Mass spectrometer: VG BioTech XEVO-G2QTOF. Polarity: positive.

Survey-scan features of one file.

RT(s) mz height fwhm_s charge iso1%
768 154.967 4.6e2 9 - -
768 147.074 3.1e2 3 - -
768 302.892 2.9e2 4 - -
768 89.008 2.4e2 3 - -
768 98.963 2.2e2 4 - -
768 183.989 1.9e2 6 - -
768 132.034 1.7e2 5 - -
769 158.986 5.8e2 5 - -
769 174.956 5.3e2 5 - -
769 114.017 4.9e2 6 - -
769 201.975 3.5e2 5 - -
769 231.979 2.6e2 4 - -
769 117.961 2.5e2 4 - -
769 204.992 1.4e2 3 - -
770 160.983 3.3e2 5 - -
770 153.993 3.2e2 2 - -
770 125.985 2.4e2 4 - -
770 100.510 2.3e2 5 - -
770 203.971 1.8e2 4 - -
770 613.485 1.7e2 4 - -
770 163.035 2.3e2 4 - -
771 169.085 2.9e2 10 - -
771 166.953 1.6e2 5 - -
771 138.981 1.4e2 6 - -
772 158.958 5.8e2 6 - -
772 149.987 5.1e2 9 - -
772 188.960 2.7e2 5 - -
772 125.964 3.0e2 4 - -
772 200.975 2.2e2 3 - -
772 108.960 1.9e2 8 - -
772 193.008 1.8e2 4 - -
772 151.981 1.6e2 4 - -
773 143.040 2.6e2 6 - -
773 186.958 1.6e2 5 - -
775 249.912 4.8e2 5 - -
775 172.955 1.5e2 5 - -
775 258.911 3.6e2 3 - -
775 199.977 2.2e2 4 - -
775 255.922 2.0e2 1 - -
775 257.914 1.7e2 3 - -
775 285.910 1.5e2 3 - -
775 213.885 1.5e2 2 - -
775 144.980 3.5e2 3 - -
775 253.910 2.5e2 1 - -
775 147.930 2.3e2 2 - -
776 354.841 3.3e2 2 - -
776 242.881 2.5e2 6 - -
776 161.983 2.4e2 5 - -
776 258.893 2.1e2 3 - -
776 243.884 2.0e2 2 - -
776 313.819 1.9e2 2 - -
776 341.810 1.7e2 1 - -
776 258.882 2.9e2 3 - -
776 286.911 2.4e2 3 - -
776 196.997 1.7e2 6 - -
776 201.937 1.6e2 2 - -
776 130.007 5.6e2 18 - -
776 254.920 4.5e2 2 - -
776 341.802 1.8e2 3 - -
776 199.990 2.8e2 2 - -
776 149.929 2.3e2 3 - -
776 274.864 1.4e2 3 - -
777 144.982 4.3e2 8 - -
777 143.038 3.3e2 10 - -
777 91.502 1.9e2 8 - -
777 239.887 1.7e2 2 - -
777 214.892 1.4e2 3 - -
778 146.979 2.3e2 4 - -
778 113.016 2.2e2 9 - -
778 242.894 1.8e2 3 - -
778 199.029 1.6e2 8 - -
778 140.951 3.6e2 11 - -
778 90.511 1.7e2 4 - -
779 124.956 1.5e2 8 - -
780 147.933 1.8e2 8 - -
780 125.961 1.8e2 7 - -
780 247.948 1.4e2 5 - -
780 141.987 1.4e2 9 - -
780 161.465 1.3e2 6 - -
781 109.022 3.7e2 10 - -
781 102.013 2.9e2 10 - -
781 111.522 2.5e2 13 - -
781 138.479 1.5e2 14 - -
781 127.967 1.3e2 10 - -
782 169.964 5.8e2 6 2 27
782 110.521 5.4e2 15 - -
782 98.511 4.5e2 14 - -
782 165.981 2.9e2 6 - -
782 178.988 1.9e2 7 - -
782 142.991 1.4e2 6 - -
782 90.007 1.4e2 15 - -
782 98.985 1.3e2 13 - -
782 115.969 1.3e2 8 - -
784 154.965 3.9e2 7 - -
784 159.975 1.5e2 10 - -
784 155.975 1.4e2 3 - -
784 199.987 3.7e2 22 - -
784 172.958 2.0e2 10 - -
784 145.954 2.0e2 14 - -
785 140.996 2.9e2 10 - -
785 156.969 2.4e2 7 - -
785 181.978 2.3e2 13 - -
785 153.010 1.3e2 8 - -
786 137.987 2.4e2 10 - -
786 258.885 1.6e2 11 - -
786 183.966 1.5e2 11 - -
786 147.969 1.9e2 10 - -
787 142.959 3.5e2 7 - -
787 219.927 2.1e2 11 - -
787 111.980 1.6e2 6 - -
788 137.964 1.8e2 5 - -
788 111.987 1.5e2 5 - -
788 139.964 3.0e2 9 - -
788 180.990 2.2e2 16 - -
791 184.961 1.5e2 10 - -
791 199.996 1.4e2 5 - -
792 169.963 2.6e2 6 - -
792 90.508 1.8e2 9 - -
792 172.980 1.6e2 5 - -
792 186.986 1.9e2 4 - -
793 139.961 3.6e2 8 - -
793 156.967 3.4e2 4 - -
794 159.965 5.2e2 16 - -
794 188.958 1.3e2 6 - -
794 128.972 2.2e2 13 - -
794 130.005 1.8e2 7 - -
795 258.886 2.9e2 5 - -
795 114.971 2.2e2 13 - -
796 169.966 2.7e2 7 - -
796 147.931 1.8e2 11 - -
796 178.989 1.4e2 6 - -
796 236.936 1.4e2 5 - -
796 131.928 1.4e2 7 - -
797 156.965 4.4e2 7 - -
797 126.958 2.0e2 6 - -
797 126.971 1.7e2 5 - -
797 117.932 1.4e2 9 - -
797 159.967 5.9e2 4 - -
797 96.961 5.0e2 18 - -
799 160.965 1.5e2 11 - -
800 158.007 2.6e2 4 - -
800 154.963 1.8e2 6 - -
801 137.962 1.6e2 2 - -
801 131.971 1.4e2 6 - -
802 186.982 3.1e2 7 - -
802 142.957 3.4e2 9 - -
802 117.936 2.3e2 13 - -
802 131.968 1.7e2 5 - -
802 112.954 1.6e2 4 - -
802 210.933 1.4e2 8 - -
803 149.929 1.5e2 11 - -
803 275.890 1.7e2 13 - -
804 159.968 5.8e2 4 - -
804 171.996 4.8e2 7 - -
804 241.882 1.8e2 7 - -
804 145.929 3.8e2 10 - -
805 130.008 2.4e2 3 - -
805 193.932 1.5e2 6 - -
805 142.965 2.7e2 7 - -
805 199.986 2.4e2 5 - -
807 97.966 3.5e2 5 - -
807 136.949 1.6e2 5 - -
808 159.964 5.6e2 12 - -
808 145.953 2.5e2 8 - -
808 98.513 1.5e2 4 - -
808 125.965 1.3e2 4 - -
809 114.967 1.8e2 5 - -
809 187.963 1.7e2 7 - -
809 187.953 1.3e2 6 - -
810 145.926 2.2e2 4 - -
810 169.976 2.8e2 8 - -
810 89.939 1.6e2 8 - -
811 146.941 2.0e2 6 - -
811 184.965 1.5e2 3 - -
811 110.018 1.4e2 6 - -
811 143.959 5.9e2 25 - -
811 159.964 4.9e2 2 1 17
811 140.995 2.5e2 12 - -
811 287.892 1.4e2 3 - -
813 187.961 1.9e2 7 - -
813 161.970 2.9e2 12 - -
813 145.933 2.8e2 7 - -
813 156.962 1.7e2 5 - -
814 202.946 1.4e2 4 - -
816 114.965 2.0e2 5 - -
816 131.929 1.4e2 5 - -
816 131.971 1.4e2 7 - -
817 182.964 2.6e2 6 - -
817 157.998 2.4e2 2 - -
818 142.960 5.6e2 22 - -
818 171.995 2.1e2 3 - -
819 158.009 1.7e2 6 - -
819 117.934 3.9e2 13 - -
819 100.935 1.6e2 4 - -
819 128.974 1.4e2 4 - -
820 223.064 1.4e2 2 - -
820 154.968 2.0e2 4 - -
821 193.931 1.8e2 6 - -
821 130.007 2.4e2 5 - -
821 140.993 1.8e2 5 - -
822 156.963 1.5e2 4 - -
825 145.929 3.7e2 17 - -
825 154.966 2.0e2 8 - -
825 164.951 1.7e2 3 - -
826 143.958 5.6e2 17 - -
826 156.967 2.0e2 5 - -
826 241.884 1.5e2 3 - -
827 263.866 1.4e2 2 - -
827 116.947 1.7e2 2 - -
829 140.997 1.7e2 6 - -
829 100.930 1.5e2 3 - -
829 97.968 4.7e2 15 - -
829 107.950 4.0e2 5 - -
829 263.864 1.6e2 2 - -
829 144.959 1.5e2 2 - -
830 164.947 3.7e2 16 - -
830 145.931 2.4e2 4 - -
830 139.963 5.4e2 36 - -
830 182.963 2.4e2 9 - -
830 193.926 1.7e2 4 - -
831 169.976 1.8e2 6 - -
831 186.981 1.4e2 7 - -
833 96.964 1.8e2 3 - -
834 142.955 2.0e2 5 - -
834 183.987 1.4e2 7 - -
835 146.937 5.8e2 32 - -
835 107.952 2.4e2 2 - -
835 119.943 1.4e2 4 - -
836 156.964 2.5e2 3 - -
836 263.867 1.4e2 3 - -
836 154.990 1.4e2 12 - -
836 119.947 1.3e2 3 - -
836 130.009 1.8e2 8 - -
837 258.889 1.8e2 8 - -
837 187.962 2.3e2 2 - -
837 145.931 2.6e2 3 - -
838 100.932 2.0e2 12 - -
839 161.965 2.2e2 3 - -
839 131.931 1.5e2 7 - -
839 287.887 1.3e2 3 - -
839 145.952 2.0e2 8 - -
841 114.970 1.9e2 3 - -
842 182.958 2.1e2 3 - -
843 131.970 1.5e2 5 - -
843 145.929 3.9e2 23 - -
843 117.933 4.8e2 2 - -
844 136.952 3.6e2 7 - -
844 96.960 1.6e2 14 - -
844 187.956 1.4e2 4 - -
845 154.990 1.4e2 2 - -
845 136.956 3.0e2 2 - -
845 89.940 1.9e2 2 - -
845 106.990 1.6e2 3 - -
847 202.954 1.3e2 4 - -
847 107.950 4.4e2 8 - -
847 100.933 1.7e2 5 - -
847 200.969 1.5e2 4 - -
848 97.968 3.9e2 11 - -
848 184.988 2.9e2 3 - -
848 164.952 2.1e2 4 - -
848 130.007 2.1e2 4 - -
848 258.887 1.6e2 6 - -
848 100.928 1.3e2 5 - -
848 187.962 2.6e2 9 - -
848 116.945 1.6e2 6 - -
848 169.974 1.3e2 4 - -
850 156.961 1.4e2 5 - -
851 142.966 3.0e2 5 - -
851 145.953 1.6e2 7 - -
852 164.949 2.8e2 3 - -
852 182.966 1.6e2 7 - -
853 258.882 1.6e2 6 - -
854 145.932 2.5e2 5 - -
854 164.945 1.6e2 3 - -
854 148.974 1.3e2 5 - -
855 156.970 2.0e2 2 - -
855 96.961 2.2e2 3 - -
855 182.960 1.7e2 9 - -
855 154.966 1.5e2 3 - -
855 158.004 3.5e2 2 - -
856 161.973 1.5e2 3 - -
856 184.985 4.1e2 18 - -
856 184.959 1.4e2 2 - -
857 158.000 2.0e2 2 - -
857 164.950 1.4e2 5 - -
857 159.966 5.6e2 6 - -
857 130.010 1.6e2 4 - -
857 131.930 1.4e2 6 - -
857 235.870 1.3e2 3 - -
859 142.962 3.6e2 8 - -
859 96.960 2.3e2 5 - -
859 164.946 1.9e2 5 - -
860 89.940 1.5e2 5 - -
860 186.982 1.3e2 10 - -
861 117.937 3.7e2 5 - -
862 191.932 1.5e2 2 - -
862 107.951 4.2e2 18 - -
862 263.864 1.4e2 3 - -
863 171.994 3.1e2 3 - -
863 145.932 3.0e2 3 - -
863 142.959 2.4e2 4 - -
863 136.953 3.8e2 3 - -
863 130.007 1.9e2 2 - -
864 159.965 3.7e2 3 - -
864 146.937 4.4e2 2 - -
864 145.953 1.9e2 7 - -
865 154.968 1.9e2 4 - -
865 164.946 1.7e2 6 - -
865 146.933 1.5e2 4 - -
865 163.937 6.3e2 4 - -
866 89.937 1.5e2 3 - -
866 184.958 1.3e2 6 - -
868 143.959 3.7e2 4 - -
868 161.968 2.8e2 3 - -
868 223.064 1.4e2 4 - -
868 145.929 3.9e2 9 - -
868 156.966 3.2e2 12 - -
868 96.960 2.2e2 8 - -
869 143.958 5.1e2 9 - -
869 159.968 5.1e2 17 - -
870 169.979 1.6e2 1 - -
870 149.927 1.3e2 2 - -
870 258.889 1.9e2 3 - -
870 114.970 1.4e2 7 - -
871 143.962 4.0e2 4 - -
871 97.966 2.1e2 4 - -
871 131.970 1.6e2 2 - -
871 241.881 1.4e2 3 - -
871 186.979 1.3e2 1 - -
872 130.007 1.5e2 5 - -
872 96.964 1.3e2 1 - -
873 142.961 3.6e2 5 - -
874 142.957 2.1e2 7 - -
874 89.938 2.2e2 1 - -
875 145.927 2.8e2 3 - -
875 112.956 1.7e2 3 - -
875 147.927 1.6e2 4 - -
875 187.959 1.5e2 3 - -
875 145.953 2.2e2 6 - -
875 258.882 1.7e2 4 - -
875 131.965 1.3e2 4 - -
877 156.962 1.8e2 4 - -
878 140.995 1.6e2 7 - -
878 106.991 1.4e2 4 - -
878 146.935 2.2e2 7 - -
879 136.949 2.5e2 4 - -
879 146.939 2.0e2 9 - -
879 157.997 1.4e2 2 - -
879 96.960 2.5e2 5 - -
880 143.964 1.5e2 2 - -
881 163.942 4.8e2 6 - -
881 191.936 1.6e2 3 - -
881 182.961 1.4e2 2 - -
881 281.051 1.4e2 3 - -
881 136.953 2.0e2 12 - -
881 171.991 2.0e2 1 - -
881 89.939 1.4e2 8 - -
882 143.962 2.6e2 6 - -
883 139.964 3.0e2 8 - -
883 147.932 2.0e2 4 - -
883 258.890 1.5e2 2 - -
883 106.992 1.4e2 2 - -
884 154.967 1.6e2 4 - -
886 145.928 4.5e2 9 - -
886 117.935 4.7e2 16 - -
887 136.948 2.0e2 4 - -
887 161.968 1.6e2 3 - -
887 275.887 1.4e2 2 - -
888 184.986 2.6e2 5 - -
888 112.955 1.7e2 3 - -
889 142.962 3.6e2 12 - -
889 186.979 1.4e2 11 - -
890 146.937 1.4e2 5 - -
891 146.940 2.2e2 3 - -
891 142.959 2.9e2 6 - -
891 202.951 1.6e2 5 - -
892 99.970 1.4e2 3 - -
893 128.972 1.4e2 5 - -
895 133.950 1.5e2 3 - -
895 112.955 1.7e2 5 - -
896 182.959 1.4e2 4 - -
897 142.964 1.9e2 2 - -
897 145.930 3.4e2 5 - -
897 131.967 1.5e2 2 - -
897 96.960 3.3e2 3 - -
898 159.963 5.6e2 4 - -
898 184.985 2.1e2 2 - -
898 164.945 1.7e2 2 - -
899 107.952 3.6e2 3 - -
899 146.937 1.8e2 2 - -
